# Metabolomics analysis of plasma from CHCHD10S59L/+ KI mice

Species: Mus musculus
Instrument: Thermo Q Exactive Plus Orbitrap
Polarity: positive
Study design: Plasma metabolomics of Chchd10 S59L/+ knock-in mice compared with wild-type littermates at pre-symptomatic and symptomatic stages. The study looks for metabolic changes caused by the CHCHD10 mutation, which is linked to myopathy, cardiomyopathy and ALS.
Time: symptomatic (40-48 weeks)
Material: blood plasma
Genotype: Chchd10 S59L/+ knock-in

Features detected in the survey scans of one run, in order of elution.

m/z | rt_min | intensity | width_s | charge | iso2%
232.191 | 1.64 | 3.1e5 | 5 | - | -
117.074 | 1.64 | 2.2e5 | 30 | - | -
298.202 | 1.64 | 2.2e5 | 3 | - | -
206.139 | 1.64 | 1.8e5 | 4 | - | -
651.148 | 1.65 | 1.5e6 | 2 | 1 | 31
227.212 | 1.65 | 1.1e6 | 7 | 1 | -
270.171 | 1.65 | 9.1e5 | 5 | - | -
270.218 | 1.65 | 7.4e5 | 6 | 1 | -
669.182 | 1.65 | 6.7e5 | 3 | 1 | 40
120.102 | 1.65 | 3.9e5 | 36 | - | -
209.139 | 1.65 | 3.0e5 | 5 | - | -
315.229 | 1.65 | 2.5e5 | 2 | - | -
268.155 | 1.65 | 2.3e5 | 3 | - | -
135.081 | 1.65 | 2.3e5 | 4 | - | -
176.107 | 1.65 | 2.3e5 | 10 | - | -
365.233 | 1.65 | 2.2e5 | 2 | - | -
438.299 | 1.65 | 5.7e5 | 5 | 1 | -
254.103 | 1.65 | 4.3e5 | 2 | - | -
136.076 | 1.65 | 3.4e5 | 7 | - | -
239.103 | 1.65 | 3.1e5 | 3 | - | -
225.087 | 1.65 | 3.1e5 | 3 | - | -
241.094 | 1.65 | 2.7e5 | 4 | - | -
153.091 | 1.65 | 2.6e5 | 6 | - | -
301.119 | 1.65 | 2.5e5 | 6 | - | -
245.096 | 1.65 | 2.2e5 | 6 | - | -
200.092 | 1.65 | 2.2e5 | 2 | - | -
196.170 | 1.65 | 1.8e5 | 6 | - | -
226.144 | 1.66 | 6.4e5 | 4 | - | -
73.029 | 1.66 | 3.1e5 | 33 | - | -
81.034 | 1.66 | 3.0e5 | 2 | - | -
99.045 | 1.66 | 2.1e5 | 3 | - | -
197.092 | 1.66 | 1.9e5 | 5 | - | -
417.241 | 1.66 | 1.9e5 | 6 | - | -
133.050 | 1.67 | 3.2e5 | 3 | - | -
154.061 | 1.67 | 2.7e5 | 6 | - | -
141.041 | 1.67 | 2.0e5 | 4 | - | -
184.047 | 1.67 | 5.2e5 | 5 | - | -
146.064 | 1.67 | 4.4e5 | 2 | 1 | -
80.050 | 1.67 | 3.0e5 | 6 | - | -
213.197 | 1.67 | 2.7e5 | 6 | - | -
245.077 | 1.67 | 1.4e6 | 3 | 1 | -
150.059 | 1.67 | 6.8e5 | 3 | - | -
154.050 | 1.67 | 3.9e5 | 3 | - | -
96.009 | 1.67 | 3.6e5 | 3 | - | -
104.053 | 1.67 | 3.5e5 | 3 | - | -
175.087 | 1.67 | 3.5e5 | 6 | - | -
96.045 | 1.67 | 3.4e5 | 6 | - | -
98.061 | 1.67 | 2.6e5 | 5 | - | -
644.497 | 1.67 | 2.3e5 | 5 | - | -
142.025 | 1.67 | 1.8e5 | 6 | - | -
120.012 | 1.68 | 5.1e5 | 3 | - | -
250.094 | 1.68 | 4.7e5 | 6 | - | -
176.038 | 1.68 | 2.9e5 | 3 | - | -
247.108 | 1.68 | 2.8e5 | 5 | - | -
267.181 | 1.68 | 1.9e5 | 6 | - | -
174.059 | 1.68 | 5.6e5 | 4 | - | -
131.090 | 1.68 | 5.2e5 | 239 | - | -
129.066 | 1.68 | 4.2e5 | 4 | - | -
197.989 | 1.68 | 3.1e5 | 4 | - | -
147.077 | 1.68 | 2.8e5 | 3 | - | -
208.064 | 1.69 | 6.2e5 | 3 | 1 | -
223.027 | 1.69 | 5.5e5 | 3 | - | -
104.071 | 1.69 | 3.7e5 | 133 | - | -
130.050 | 1.69 | 2.5e5 | 6 | - | -
119.090 | 1.69 | 2.1e5 | 28 | - | -
436.162 | 1.69 | 7.9e5 | 6 | 1 | -
76.040 | 1.69 | 6.3e5 | 3 | - | -
124.053 | 1.69 | 5.3e5 | 4 | - | -
72.045 | 1.69 | 4.2e5 | 7 | - | -
145.069 | 1.69 | 2.4e5 | 5 | - | -
301.005 | 1.69 | 2.3e5 | 4 | - | -
115.039 | 1.69 | 1.9e5 | 3 | - | -
169.098 | 1.70 | 1.1e6 | 4 | 1 | -
142.062 | 1.70 | 3.3e5 | 5 | - | -
132.066 | 1.71 | 7.7e5 | 5 | - | -
136.062 | 1.71 | 4.7e5 | 3 | - | -
246.134 | 1.71 | 2.8e5 | 5 | - | -
235.093 | 1.71 | 2.4e5 | 11 | - | -
157.061 | 1.73 | 4.5e5 | 5 | - | -
102.056 | 1.73 | 3.2e5 | 21 | - | -
131.057 | 1.73 | 2.9e5 | 5 | - | -
88.051 | 1.73 | 2.6e5 | 5 | - | -
61.041 | 1.73 | 1.5e6 | 7 | - | -
314.093 | 1.73 | 2.7e5 | 5 | - | -
297.145 | 1.73 | 2.6e5 | 5 | - | -
134.064 | 1.74 | 6.8e5 | 4 | - | -
73.040 | 1.74 | 3.4e5 | 5 | - | -
259.108 | 1.74 | 2.9e5 | 4 | - | -
99.020 | 1.74 | 2.7e5 | 5 | - | -
140.071 | 1.74 | 2.5e5 | 4 | - | -
216.124 | 1.74 | 3.9e5 | 7 | - | -
139.076 | 1.74 | 3.7e5 | 3 | - | -
139.076 | 1.77 | 3.6e5 | 4 | 1 | -
97.065 | 1.77 | 4.0e5 | 5 | - | -
157.086 | 1.77 | 1.9e5 | 5 | - | -
115.051 | 1.78 | 5.4e5 | 1 | - | -
253.165 | 1.78 | 3.4e5 | 5 | 1 | -
199.108 | 1.79 | 3.9e5 | 4 | - | -
186.113 | 1.79 | 4.4e5 | 4 | 1 | -
343.156 | 1.80 | 3.2e5 | 4 | 1 | -
247.093 | 1.81 | 4.3e5 | 5 | 1 | -
135.011 | 1.81 | 1.9e5 | 4 | - | -
266.114 | 1.82 | 2.7e5 | 4 | 1 | -
141.066 | 1.82 | 2.5e5 | 6 | - | -
133.061 | 1.85 | 8.8e5 | 3 | - | -
90.056 | 1.85 | 7.0e5 | 3 | - | -
195.077 | 1.85 | 3.2e5 | 3 | 1 | -
478.323 | 1.86 | 3.8e5 | 3 | 1 | -
298.348 | 1.88 | 2.1e5 | 3 | 1 | -
61.028 | 1.88 | 2.2e5 | 1 | - | -
93.045 | 1.88 | 1.9e5 | 4 | - | -
177.113 | 1.89 | 2.0e5 | 5 | - | -
61.053 | 1.89 | 3.1e5 | 1 | - | -
553.060 | 1.89 | 2.4e5 | 9 | - | -
164.144 | 1.89 | 1.9e5 | 18 | - | -
61.036 | 1.89 | 1.1e6 | 5 | - | -
139.123 | 1.89 | 5.2e5 | 5 | - | -
89.060 | 1.89 | 4.3e5 | 6 | 1 | -
133.086 | 1.89 | 3.8e5 | 6 | - | -
715.067 | 1.90 | 1.5e6 | 10 | 1 | -
177.044 | 1.90 | 1.3e6 | 10 | - | -
501.055 | 1.90 | 1.3e6 | 11 | - | -
179.041 | 1.90 | 1.2e6 | 10 | - | -
342.045 | 1.90 | 1.2e6 | 10 | - | -
285.048 | 1.90 | 9.9e5 | 10 | - | -
442.061 | 1.90 | 9.6e5 | 10 | - | -
393.052 | 1.90 | 9.4e5 | 10 | - | -
709.075 | 1.90 | 8.2e5 | 10 | 1 | -
391.055 | 1.90 | 7.9e5 | 10 | - | -
450.049 | 1.90 | 7.0e5 | 10 | - | -
503.052 | 1.90 | 6.6e5 | 10 | - | -
287.045 | 1.90 | 6.2e5 | 11 | - | -
283.051 | 1.90 | 6.0e5 | 11 | - | -
395.049 | 1.90 | 4.6e5 | 10 | - | -
495.064 | 1.90 | 4.4e5 | 11 | - | -
389.058 | 1.90 | 4.4e5 | 10 | - | -
181.038 | 1.90 | 4.1e5 | 10 | - | -
719.061 | 1.90 | 3.8e5 | 10 | - | -
552.061 | 1.90 | 3.7e5 | 7 | - | -
344.042 | 1.90 | 3.1e5 | 10 | - | -
607.062 | 1.90 | 2.3e5 | 9 | - | -
505.049 | 1.90 | 2.2e5 | 9 | - | -
452.046 | 1.90 | 2.1e5 | 9 | - | -
232.044 | 1.90 | 2.1e5 | 4 | - | -
707.078 | 1.90 | 1.9e5 | 10 | - | -
497.061 | 1.90 | 1.3e6 | 11 | - | -
63.045 | 1.90 | 3.7e5 | 2 | - | -
61.028 | 1.90 | 3.4e5 | 4 | - | -
289.042 | 1.90 | 2.1e5 | 10 | - | -
551.063 | 1.90 | 1.8e5 | 4 | - | -
62.038 | 1.91 | 1.1e6 | 2 | - | -
554.059 | 1.91 | 2.8e5 | 9 | 1 | -
717.064 | 1.91 | 9.2e5 | 10 | 1 | -
605.065 | 1.91 | 2.1e5 | 9 | 1 | -
86.097 | 1.91 | 2.0e5 | 6 | - | -
332.332 | 1.92 | 6.4e5 | 2 | 1 | -
458.268 | 1.93 | 5.9e5 | 2 | 1 | -
464.284 | 1.93 | 4.9e5 | 2 | 1 | -
482.268 | 1.93 | 3.0e5 | 2 | 1 | -
500.305 | 1.93 | 2.2e5 | 2 | 1 | -
173.067 | 1.93 | 8.9e5 | 2 | - | -
104.108 | 1.93 | 5.3e5 | 1 | - | -
482.294 | 1.93 | 2.0e5 | 2 | 1 | -
421.273 | 1.93 | 1.2e6 | 2 | 1 | -
419.257 | 1.93 | 1.0e6 | 2 | 1 | -
263.238 | 1.93 | 5.7e5 | 2 | 1 | -
130.062 | 1.93 | 5.6e5 | 3 | - | -
220.097 | 1.93 | 2.5e5 | 5 | - | -
87.056 | 1.93 | 2.5e5 | 2 | - | -
113.035 | 1.93 | 2.4e5 | 3 | - | -
460.284 | 1.93 | 2.1e5 | 2 | 1 | -
441.241 | 1.93 | 2.0e5 | 2 | - | -
98.985 | 1.94 | 1.5e6 | 2 | - | -
102.067 | 1.94 | 1.4e6 | 5 | - | -
62.038 | 1.94 | 1.2e6 | 3 | - | -
155.010 | 1.94 | 1.0e6 | 2 | - | -
466.331 | 1.94 | 4.8e5 | 2 | 1 | -
301.119 | 1.94 | 2.7e5 | 2 | - | -
338.343 | 1.94 | 2.4e5 | 2 | - | -
141.041 | 1.94 | 2.1e5 | 2 | - | -
305.260 | 1.94 | 2.1e5 | 13 | - | -
462.299 | 1.94 | 1.6e6 | 2 | 1 | -
464.315 | 1.94 | 5.4e5 | 2 | 1 | -
314.218 | 1.94 | 5.0e5 | 5 | - | -
453.274 | 1.94 | 4.9e5 | 2 | 1 | -
408.252 | 1.94 | 4.9e5 | 2 | 1 | -
424.284 | 1.94 | 3.9e5 | 2 | 1 | -
154.061 | 1.94 | 3.3e5 | 3 | - | -
391.226 | 1.94 | 3.2e5 | 2 | 1 | -
142.061 | 1.94 | 2.6e5 | 2 | - | -
471.218 | 1.94 | 2.5e5 | 2 | - | -
180.052 | 1.94 | 1.8e5 | 2 | - | -
138.055 | 1.95 | 1.3e6 | 2 | 1 | -
112.051 | 1.95 | 3.8e5 | 2 | - | -
415.224 | 1.95 | 3.2e5 | 2 | 1 | -
516.276 | 1.95 | 2.6e5 | 2 | - | -
297.192 | 1.95 | 2.3e5 | 6 | - | -
166.050 | 1.95 | 1.9e5 | 7 | - | -
74.061 | 1.95 | 6.2e5 | 8 | - | -
184.061 | 1.95 | 6.2e5 | 12 | - | -
186.077 | 1.95 | 4.9e5 | 3 | - | -
240.181 | 1.95 | 2.4e5 | 2 | - | -
168.066 | 1.95 | 2.2e5 | 2 | - | -
251.103 | 1.95 | 2.0e5 | 5 | - | -
263.103 | 1.96 | 6.7e5 | 3 | 1 | -
255.098 | 1.96 | 3.4e5 | 3 | - | -
245.077 | 1.96 | 8.2e5 | 4 | 1 | -
209.056 | 1.96 | 8.0e5 | 3 | - | -
172.097 | 1.96 | 5.2e5 | 4 | - | -
240.110 | 1.96 | 3.1e5 | 5 | 1 | -
179.045 | 1.96 | 2.3e5 | 4 | - | -
362.255 | 1.96 | 2.3e5 | 3 | - | -
96.045 | 1.96 | 1.9e5 | 3 | - | -
291.244 | 1.97 | 3.5e5 | 8 | - | -
651.148 | 1.97 | 2.4e5 | 13 | - | -
431.099 | 1.97 | 4.0e5 | 7 | - | -
155.045 | 1.97 | 3.4e5 | 4 | - | -
268.176 | 1.97 | 3.0e5 | 5 | - | -
236.092 | 1.97 | 2.1e5 | 4 | - | -
267.059 | 1.98 | 4.8e5 | 4 | 1 | -
334.086 | 1.98 | 3.0e5 | 6 | 1 | -
282.120 | 1.98 | 6.1e5 | 6 | 1 | -
228.160 | 1.98 | 2.2e5 | 5 | - | -
128.107 | 1.99 | 3.0e5 | 6 | - | -
233.150 | 2.00 | 6.3e5 | 4 | 1 | -
304.301 | 2.01 | 6.9e5 | 5 | - | -
155.082 | 2.01 | 7.1e5 | 5 | 1 | -
227.176 | 2.02 | 7.3e5 | 6 | 1 | -
102.128 | 2.02 | 2.5e5 | 38 | - | -
192.106 | 2.02 | 2.4e5 | 5 | - | -
155.107 | 2.03 | 4.7e5 | 12 | - | -
59.061 | 2.03 | 2.4e5 | 31 | - | -
124.040 | 2.03 | 2.1e5 | 109 | - | -
285.084 | 2.03 | 1.9e5 | 5 | - | -
172.134 | 2.04 | 1.2e6 | 12 | - | -
153.041 | 2.04 | 6.1e5 | 4 | - | -
254.148 | 2.04 | 2.8e5 | 7 | - | -
516.300 | 2.04 | 1.8e5 | 6 | - | -
199.181 | 2.04 | 1.5e6 | 7 | - | -
245.150 | 2.05 | 1.9e5 | 5 | - | -
533.327 | 2.05 | 3.1e5 | 6 | - | -
118.066 | 2.05 | 2.9e5 | 14 | - | -
172.147 | 2.05 | 2.4e5 | 6 | - | -
114.092 | 2.06 | 6.1e5 | 15 | 1 | -
216.087 | 2.06 | 3.9e5 | 5 | - | -
89.060 | 2.06 | 3.6e5 | 1 | - | -
200.184 | 2.06 | 2.0e5 | 6 | - | -
109.102 | 2.06 | 1.1e6 | 8 | 1 | -
136.112 | 2.06 | 9.4e5 | 5 | 1 | -
137.096 | 2.06 | 8.2e5 | 6 | 1 | -
137.046 | 2.06 | 5.5e5 | 6 | - | -
480.279 | 2.06 | 5.5e5 | 7 | 1 | -
119.086 | 2.06 | 3.7e5 | 5 | - | -
126.128 | 2.06 | 3.3e5 | 7 | - | -
127.039 | 2.06 | 2.0e5 | 6 | - | -
211.108 | 2.07 | 3.3e5 | 5 | - | -
277.228 | 2.07 | 2.9e5 | 11 | 1 | -
498.290 | 2.07 | 2.4e5 | 6 | - | -
98.036 | 2.07 | 2.1e5 | 5 | - | -
180.102 | 2.07 | 6.0e5 | 7 | 1 | -
228.196 | 2.07 | 2.1e5 | 22 | - | -
295.141 | 2.07 | 1.8e5 | 4 | - | -
261.132 | 2.08 | 5.2e5 | 5 | - | -
198.132 | 2.08 | 3.2e5 | 6 | - | -
163.076 | 2.08 | 2.0e5 | 8 | - | -
265.119 | 2.09 | 2.9e5 | 3 | - | -
133.086 | 2.09 | 1.4e6 | 6 | 1 | -
219.175 | 2.09 | 4.0e5 | 26 | 1 | -
119.086 | 2.09 | 3.4e5 | 3 | - | -
223.989 | 2.09 | 3.3e5 | 110 | - | -
270.192 | 2.09 | 2.6e5 | 5 | - | -
177.113 | 2.10 | 6.3e5 | 5 | - | -
138.067 | 2.10 | 4.8e5 | 2 | - | -
616.179 | 2.10 | 4.8e5 | 35 | 1 | -
130.062 | 2.10 | 2.3e5 | 4 | - | -
89.060 | 2.11 | 7.7e5 | 6 | - | -
150.055 | 2.11 | 5.5e5 | 7 | - | -
151.097 | 2.11 | 5.2e5 | 11 | - | -
163.072 | 2.11 | 1.8e5 | 5 | - | -
157.080 | 2.12 | 5.3e5 | 7 | - | -
168.066 | 2.12 | 3.6e5 | 8 | - | -
205.119 | 2.13 | 5.6e5 | 5 | - | -
104.108 | 2.14 | 5.5e5 | 2 | - | -
138.067 | 2.14 | 4.6e5 | 5 | - | -
267.118 | 2.14 | 2.0e5 | 4 | - | -
172.097 | 2.15 | 7.0e5 | 4 | 1 | -
188.092 | 2.15 | 3.4e5 | 5 | - | -
266.114 | 2.15 | 1.5e6 | 4 | - | -
158.118 | 2.15 | 1.3e6 | 6 | 1 | -
70.066 | 2.15 | 4.7e5 | 56 | - | -
315.135 | 2.16 | 4.1e5 | 9 | 1 | -
176.129 | 2.16 | 1.2e6 | 5 | 1 | -
358.244 | 2.17 | 2.0e5 | 7 | - | -
697.214 | 2.17 | 1.8e5 | 15 | - | -
97.065 | 2.18 | 5.3e5 | 6 | - | -
152.065 | 2.18 | 3.0e5 | 10 | - | -
505.391 | 2.18 | 2.1e5 | 4 | 2 | -
484.318 | 2.18 | 2.3e5 | 7 | 1 | -
175.048 | 2.20 | 2.2e5 | 4 | - | -
137.046 | 2.20 | 1.3e6 | 5 | - | -
114.092 | 2.20 | 1.0e6 | 14 | - | -
271.093 | 2.20 | 7.4e5 | 6 | - | -
283.104 | 2.20 | 6.0e5 | 6 | 1 | -
100.040 | 2.20 | 3.7e5 | 5 | - | -
412.261 | 2.20 | 2.6e5 | 7 | 1 | -
304.286 | 2.21 | 1.1e6 | 6 | 1 | -
104.108 | 2.21 | 1.1e6 | 3 | - | -
86.097 | 2.21 | 2.1e5 | 4 | - | -
768.239 | 2.21 | 2.0e5 | 4 | 1 | -
177.066 | 2.21 | 1.6e6 | 5 | 1 | -
298.043 | 2.23 | 4.9e5 | 6 | - | -
85.066 | 2.23 | 2.0e5 | 5 | - | -
116.053 | 2.23 | 2.1e5 | 6 | - | -
272.296 | 2.23 | 1.9e5 | 7 | - | -
178.090 | 2.24 | 4.1e5 | 6 | - | -
167.074 | 2.24 | 4.0e5 | 6 | - | -
95.086 | 2.24 | 3.7e5 | 22 | - | -
123.081 | 2.24 | 2.2e5 | 12 | - | -
112.113 | 2.24 | 1.8e5 | 6 | - | -
267.005 | 2.24 | 1.8e5 | 6 | - | -
190.072 | 2.25 | 6.8e5 | 3 | - | -
205.082 | 2.25 | 6.4e5 | 12 | - | -
172.061 | 2.25 | 2.9e5 | 3 | - | -
357.008 | 2.25 | 2.3e5 | 5 | - | -
130.050 | 2.25 | 6.5e5 | 3 | - | -
140.107 | 2.26 | 1.3e6 | 6 | - | -
75.101 | 2.26 | 2.3e5 | 9 | - | -
109.032 | 2.26 | 1.4e6 | 4 | 1 | 6
296.045 | 2.26 | 1.0e6 | 6 | - | -
355.012 | 2.26 | 4.5e5 | 4 | 1 | -
223.016 | 2.26 | 3.6e5 | 6 | - | -
268.105 | 2.27 | 1.3e6 | 7 | - | -
221.017 | 2.27 | 8.2e5 | 6 | - | -
118.069 | 2.27 | 3.2e5 | 6 | - | -
136.062 | 2.27 | 2.2e5 | 13 | - | -
404.156 | 2.27 | 2.1e5 | 5 | - | -
185.165 | 2.27 | 2.0e5 | 6 | - | -
301.140 | 2.28 | 5.4e5 | 7 | - | -
376.125 | 2.29 | 6.6e5 | 7 | - | -
287.197 | 2.29 | 6.1e5 | 7 | 1 | -
195.077 | 2.29 | 3.3e5 | 6 | - | -
126.067 | 2.29 | 2.3e5 | 6 | - | -
243.143 | 2.29 | 2.2e5 | 6 | - | -
381.080 | 2.29 | 2.2e5 | 9 | - | -
242.139 | 2.30 | 1.5e6 | 7 | - | -
212.104 | 2.30 | 2.2e5 | 5 | - | -
358.369 | 2.31 | 2.4e5 | 5 | 1 | -
179.082 | 2.31 | 2.1e5 | 8 | - | -
423.432 | 2.33 | 1.9e5 | 4 | 1 | -
152.057 | 2.34 | 6.7e5 | 6 | - | -
528.345 | 2.34 | 6.2e5 | 4 | 1 | -
125.016 | 2.34 | 2.5e5 | 5 | - | -
224.084 | 2.34 | 1.2e6 | 5 | 1 | 34
72.082 | 2.34 | 5.4e5 | 14 | - | -
137.027 | 2.34 | 2.1e5 | 3 | - | -
263.213 | 2.34 | 2.1e5 | 10 | - | -
207.058 | 2.35 | 4.3e5 | 5 | - | -
264.121 | 2.35 | 3.7e5 | 3 | 1 | -
89.060 | 2.36 | 3.1e5 | 6 | - | -
177.113 | 2.36 | 2.9e5 | 6 | - | -
172.097 | 2.36 | 2.4e5 | 6 | - | -
219.077 | 2.36 | 5.9e5 | 5 | - | -
237.088 | 2.37 | 6.3e5 | 4 | 1 | -
133.086 | 2.37 | 4.5e5 | 6 | - | -
375.211 | 2.37 | 2.7e5 | 4 | 1 | -
190.108 | 2.37 | 1.9e5 | 18 | - | -
183.113 | 2.37 | 5.2e5 | 6 | 1 | -
261.095 | 2.37 | 4.6e5 | 3 | - | -
167.076 | 2.37 | 2.4e5 | 6 | - | -
210.038 | 2.37 | 5.2e5 | 2 | - | -
340.395 | 2.38 | 8.7e5 | 5 | 1 | -
233.064 | 2.38 | 5.1e5 | 3 | - | -
301.080 | 2.38 | 2.9e5 | 2 | - | -
391.103 | 2.38 | 2.5e5 | 6 | - | -
263.075 | 2.38 | 2.3e5 | 5 | - | -
245.150 | 2.38 | 1.9e5 | 3 | - | -
257.114 | 2.39 | 1.5e6 | 6 | 1 | -
279.099 | 2.39 | 2.8e5 | 3 | - | -
339.070 | 2.39 | 2.5e5 | 4 | - | -
170.045 | 2.39 | 2.0e5 | 3 | - | -
138.092 | 2.40 | 3.1e5 | 5 | - | -
261.088 | 2.40 | 2.5e5 | 3 | 1 | -
305.158 | 2.40 | 5.1e5 | 5 | 1 | -
74.061 | 2.41 | 7.4e5 | 42 | - | -
219.027 | 2.41 | 4.3e5 | 12 | 1 | -
516.301 | 2.41 | 3.2e5 | 8 | - | -
244.080 | 2.41 | 1.1e6 | 7 | 1 | -
383.117 | 2.41 | 2.4e5 | 6 | - | -
205.057 | 2.42 | 2.2e5 | 12 | - | -
291.244 | 2.43 | 7.2e5 | 12 | - | -
229.119 | 2.43 | 5.4e5 | 4 | 1 | -
410.052 | 2.43 | 4.3e5 | 11 | 1 | -
176.056 | 2.44 | 1.3e6 | 3 | 1 | -
134.045 | 2.44 | 1.0e6 | 3 | - | -
158.045 | 2.44 | 8.8e5 | 3 | 1 | -
221.165 | 2.44 | 4.9e5 | 8 | - | -
88.040 | 2.44 | 4.1e5 | 3 | - | -
130.050 | 2.44 | 3.4e5 | 6 | - | -
275.994 | 2.44 | 3.1e5 | 12 | - | -
480.279 | 2.45 | 4.6e5 | 9 | - | -
